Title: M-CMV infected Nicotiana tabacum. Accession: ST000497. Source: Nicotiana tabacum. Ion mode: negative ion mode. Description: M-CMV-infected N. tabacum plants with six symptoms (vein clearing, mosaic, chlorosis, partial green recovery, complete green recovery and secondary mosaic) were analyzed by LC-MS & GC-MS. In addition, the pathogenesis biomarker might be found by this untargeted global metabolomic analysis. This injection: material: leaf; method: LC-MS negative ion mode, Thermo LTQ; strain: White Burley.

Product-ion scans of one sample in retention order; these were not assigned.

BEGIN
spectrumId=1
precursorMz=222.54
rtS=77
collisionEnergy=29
#Product m/z  Intensity
134.91  256
135.85  270
151.92  358
166.38  203
178.07  2250
178.82  10000
180.89  1049
194.11  300
199.90  715
201.47  265
204.01  276
204.93  1478
208.84  1079
END

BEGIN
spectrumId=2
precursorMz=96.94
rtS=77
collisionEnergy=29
#Product m/z  Intensity
52.82  204
96.67  10000
END

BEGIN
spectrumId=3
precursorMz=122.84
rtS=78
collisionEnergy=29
#Product m/z  Intensity
59.84  343
77.84  328
94.99  171
103.82  742
122.83  10000
END

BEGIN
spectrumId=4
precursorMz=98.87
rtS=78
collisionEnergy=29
#Product m/z  Intensity
54.78  378
98.87  10000
END

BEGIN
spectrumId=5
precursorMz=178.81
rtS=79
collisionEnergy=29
#Product m/z  Intensity
88.91  240
118.85  251
134.83  10000
142.94  500
160.93  770
163.03  416
END

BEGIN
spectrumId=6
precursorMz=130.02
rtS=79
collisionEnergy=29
#Product m/z  Intensity
128.91  350
129.90  10000
END

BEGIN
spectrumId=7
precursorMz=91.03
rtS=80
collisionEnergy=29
#Product m/z  Intensity
75.96  5
76.90  15
90.73  10000
END

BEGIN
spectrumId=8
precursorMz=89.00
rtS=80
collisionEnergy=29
#Product m/z  Intensity
60.01  1
75.96  5
88.71  10000
END

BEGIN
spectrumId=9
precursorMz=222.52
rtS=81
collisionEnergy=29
#Product m/z  Intensity
96.73  232
152.16  594
152.98  229
161.03  248
177.18  378
178.85  10000
205.13  539
208.76  338
222.91  920
END

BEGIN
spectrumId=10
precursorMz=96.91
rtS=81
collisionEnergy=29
#Product m/z  Intensity
52.68  235
96.67  10000
END

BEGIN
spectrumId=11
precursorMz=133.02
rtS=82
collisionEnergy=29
#Product m/z  Intensity
131.85  56
132.95  10000
END

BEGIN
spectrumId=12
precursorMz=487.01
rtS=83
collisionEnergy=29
#Product m/z  Intensity
200.07  343
242.94  10000
END

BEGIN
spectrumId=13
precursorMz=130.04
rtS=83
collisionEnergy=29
#Product m/z  Intensity
128.85  170
129.92  10000
END

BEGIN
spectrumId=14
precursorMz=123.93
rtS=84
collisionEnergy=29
#Product m/z  Intensity
61.76  10000
79.09  1664
79.73  6157
103.79  250
104.86  542
123.85  1526
END

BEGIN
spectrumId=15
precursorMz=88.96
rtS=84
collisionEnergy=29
#Product m/z  Intensity
71.04  8
88.85  10000
END

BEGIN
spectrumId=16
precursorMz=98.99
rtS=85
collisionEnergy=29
#Product m/z  Intensity
54.05  22
54.74  299
98.63  10000
END

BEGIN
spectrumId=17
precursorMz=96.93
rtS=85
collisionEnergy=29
#Product m/z  Intensity
52.79  241
96.85  10000
END

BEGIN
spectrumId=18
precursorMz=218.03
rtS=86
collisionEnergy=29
#Product m/z  Intensity
87.78  10000
146.02  724
END

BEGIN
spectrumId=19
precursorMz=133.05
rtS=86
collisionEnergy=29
#Product m/z  Intensity
131.83  164
132.90  10000
END

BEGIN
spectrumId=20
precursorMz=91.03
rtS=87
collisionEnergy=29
#Product m/z  Intensity
88.99  55
90.71  10000
END

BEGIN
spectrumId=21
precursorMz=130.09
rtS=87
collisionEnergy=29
#Product m/z  Intensity
84.86  119
110.94  146
129.87  10000
END

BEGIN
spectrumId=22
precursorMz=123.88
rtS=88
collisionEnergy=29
#Product m/z  Intensity
61.78  10000
79.17  2035
79.85  5801
91.71  225
104.92  487
123.83  1526
END

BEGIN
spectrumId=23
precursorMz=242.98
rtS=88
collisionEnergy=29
#Product m/z  Intensity
96.76  745
162.87  9023
164.00  490
170.89  10000
171.90  492
199.97  787
END

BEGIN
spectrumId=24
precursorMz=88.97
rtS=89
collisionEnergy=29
#Product m/z  Intensity
87.89  1090
88.83  10000
END

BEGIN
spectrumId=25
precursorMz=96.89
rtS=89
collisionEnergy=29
#Product m/z  Intensity
52.70  255
96.66  10000
END

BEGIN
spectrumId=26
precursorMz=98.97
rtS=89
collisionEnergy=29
#Product m/z  Intensity
54.68  352
98.81  10000
END

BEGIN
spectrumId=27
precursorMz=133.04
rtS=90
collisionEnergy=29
#Product m/z  Intensity
114.87  70
132.91  10000
END

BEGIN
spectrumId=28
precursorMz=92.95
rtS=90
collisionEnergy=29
#Product m/z  Intensity
72.88  13
89.93  67
92.83  10000
END

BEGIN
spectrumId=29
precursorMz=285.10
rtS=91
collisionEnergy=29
#Product m/z  Intensity
241.07  10000
242.03  659
END

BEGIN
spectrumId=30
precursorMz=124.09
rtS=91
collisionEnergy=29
#Product m/z  Intensity
61.66  10000
79.16  1588
79.82  5659
103.84  240
104.78  511
123.85  1473
END

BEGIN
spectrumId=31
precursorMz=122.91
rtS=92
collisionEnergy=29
#Product m/z  Intensity
58.80  439
61.64  384
93.81  453
95.10  244
101.98  56
104.19  813
105.00  597
105.89  115
120.84  187
122.79  10000
END

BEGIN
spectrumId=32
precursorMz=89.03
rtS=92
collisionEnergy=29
#Product m/z  Intensity
58.89  3
88.75  10000
END

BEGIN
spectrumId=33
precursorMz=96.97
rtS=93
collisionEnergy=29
#Product m/z  Intensity
52.75  206
96.68  10000
END

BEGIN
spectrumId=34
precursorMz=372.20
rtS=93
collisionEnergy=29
#Product m/z  Intensity
118.64  394
128.89  357
129.92  671
144.93  201
148.79  260
162.99  446
175.92  306
176.97  299
178.85  487
193.91  1498
194.95  1483
209.95  233
212.22  281
214.21  277
227.06  1042
240.96  522
243.17  525
256.17  532
258.95  10000
259.95  474
274.87  2581
276.00  341
291.57  378
292.27  869
293.27  239
310.93  248
327.01  320
328.04  267
328.88  244
346.84  229
354.15  331
355.18  391
END

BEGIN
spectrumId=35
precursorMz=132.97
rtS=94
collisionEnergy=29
#Product m/z  Intensity
60.90  5
68.01  1
70.99  3
86.94  12
87.98  15
88.88  11
101.98  5
104.13  5
105.06  2
113.01  2
113.92  14
114.87  66
118.95  6
132.79  10000
END

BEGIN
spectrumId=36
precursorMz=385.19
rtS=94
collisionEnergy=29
#Product m/z  Intensity
223.05  10000
END

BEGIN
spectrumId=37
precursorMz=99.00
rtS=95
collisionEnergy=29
#Product m/z  Intensity
54.64  328
98.62  10000
END

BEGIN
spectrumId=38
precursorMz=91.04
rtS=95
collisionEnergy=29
#Product m/z  Intensity
70.88  42
90.76  10000
END

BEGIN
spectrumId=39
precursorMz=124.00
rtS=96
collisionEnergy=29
#Product m/z  Intensity
61.68  10000
78.68  291
79.70  7183
104.81  231
123.94  1359
END

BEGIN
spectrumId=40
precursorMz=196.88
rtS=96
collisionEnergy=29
#Product m/z  Intensity
61.79  10000
152.82  236
END
